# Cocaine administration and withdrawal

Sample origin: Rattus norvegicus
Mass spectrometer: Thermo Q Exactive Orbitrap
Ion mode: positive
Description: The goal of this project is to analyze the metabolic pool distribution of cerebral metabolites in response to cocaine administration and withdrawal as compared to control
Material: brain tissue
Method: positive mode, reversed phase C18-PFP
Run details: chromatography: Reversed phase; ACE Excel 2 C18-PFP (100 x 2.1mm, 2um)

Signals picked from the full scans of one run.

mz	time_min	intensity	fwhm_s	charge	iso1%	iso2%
569.6	5.12	3.7e4	4	-	-	-
503.1	5.12	3.7e4	5	-	-	-
522.2	5.12	2.9e4	3	-	-	-
425.8	5.12	2.6e4	2	-	-	-
570.2	5.12	9.3e4	2	1	45	-
538.1	5.12	3.6e4	4	-	-	-
371.2	5.12	3.1e4	11	-	-	-
527.3	5.12	2.8e4	11	-	-	-
417.2	5.13	3.0e4	4	-	-	-
228.3	5.14	1.0e5	2	-	-	-
268.4	5.14	5.4e4	7	-	-	-
276.1	5.14	4.8e4	4	-	-	-
282.4	5.14	4.1e4	12	-	-	-
616.3	5.14	4.1e4	3	-	-	-
617.3	5.14	3.5e4	7	-	-	-
88.2	5.14	3.4e4	24	-	-	-
287.3	5.14	2.7e4	8	-	-	-
244.1	5.15	1.2e5	4	-	-	-
242.3	5.15	5.1e4	3	-	-	-
351.3	5.15	3.4e4	3	-	-	-
621.5	5.15	2.9e4	3	-	-	-
447.3	5.15	2.8e4	7	-	-	-
437.3	5.15	2.7e4	5	-	-	-
243.2	5.15	9.7e4	4	-	-	-
225.1	5.15	8.3e4	3	-	-	-
259.4	5.15	7.7e4	2	-	-	-
265.2	5.15	7.0e4	3	-	-	-
328.3	5.15	5.1e4	3	-	-	-
604.1	5.15	3.1e4	4	-	-	-
344.1	5.16	7.8e4	2	-	-	-
428.4	5.16	6.0e4	2	-	-	-
236.2	5.16	5.5e4	4	-	-	-
595.2	5.16	3.4e4	10	-	-	-
605.7	5.16	3.0e4	12	-	-	-
568.5	5.16	2.8e4	8	-	-	-
383.1	5.17	7.1e4	3	-	-	-
646.4	5.17	5.6e4	2	-	-	-
384.1	5.17	4.6e4	5	-	-	-
345.3	5.17	4.3e4	4	-	-	-
322.3	5.17	3.9e4	2	-	-	-
907.7	5.17	3.6e4	7	-	-	-
424.7	5.17	3.1e4	3	-	-	-
377.1	5.17	3.1e4	3	-	-	-
277.1	5.17	5.9e4	5	-	-	-
598.4	5.17	4.9e4	3	-	-	-
213.2	5.17	4.2e4	8	-	-	-
584.0	5.17	3.0e4	3	-	-	-
455.6	5.17	2.8e4	6	-	-	-
450.3	5.17	2.8e4	7	-	-	-
382.2	5.17	2.7e4	5	-	-	-
532.6	5.17	2.7e4	3	-	-	-
542.9	5.17	2.6e4	5	-	-	-
320.1	5.18	1.2e5	2	-	-	-
466.2	5.18	5.9e4	2	1	48	-
321.2	5.18	5.3e4	2	-	-	-
574.1	5.18	4.3e4	2	1	51	-
650.0	5.18	3.5e4	5	-	-	-
651.5	5.18	2.7e4	2	-	-	-
297.2	5.19	9.5e4	2	-	-	-
296.2	5.19	5.3e4	3	-	-	-
298.2	5.19	4.7e4	2	-	-	-
626.3	5.19	4.0e4	2	1	52	-
457.3	5.19	3.6e4	5	-	-	-
596.5	5.19	3.2e4	14	-	-	-
480.5	5.19	2.8e4	14	-	-	-
642.3	5.20	8.0e4	3	1	41	-
343.1	5.20	5.8e4	5	-	-	-
431.3	5.20	4.9e4	2	-	-	-
613.4	5.20	3.9e4	3	-	-	-
641.6	5.20	2.9e4	3	-	-	-
387.2	5.20	2.8e4	4	-	-	-
881.6	5.20	2.6e4	7	-	-	-
249.2	5.21	7.2e4	4	-	-	-
534.0	5.21	7.1e4	3	1	26	-
456.4	5.21	6.9e4	2	-	-	-
341.2	5.21	4.0e4	9	-	-	-
452.3	5.21	3.6e4	2	-	-	-
374.1	5.21	2.8e4	4	-	-	-
439.5	5.21	2.7e4	4	-	-	-
551.1	5.21	2.7e4	8	-	-	-
534.6	5.22	3.5e4	5	-	-	-
614.0	5.22	3.2e4	10	-	-	-
526.0	5.22	3.0e4	3	-	-	-
624.2	5.22	3.1e4	12	-	-	-
360.1	5.23	9.7e4	2	-	-	-
423.2	5.23	3.5e4	7	-	-	-
365.2	5.23	3.1e4	5	-	-	-
578.3	5.23	2.7e4	6	-	-	-
319.3	5.24	5.1e4	2	-	-	-
670.4	5.24	2.8e4	6	-	-	-
262.0	5.24	7.2e4	2	-	-	-
255.2	5.24	5.2e4	3	-	-	-
586.5	5.24	3.4e4	4	-	-	-
268.2	5.25	4.7e4	2	-	-	-
612.6	5.25	3.5e4	9	-	-	-
784.3	5.25	3.2e4	8	1	52	-
514.4	5.25	3.0e4	9	-	-	-
144.4	5.25	2.8e4	3	-	-	-
569.0	5.25	2.8e4	7	-	-	-
329.3	5.26	1.1e5	3	-	-	-
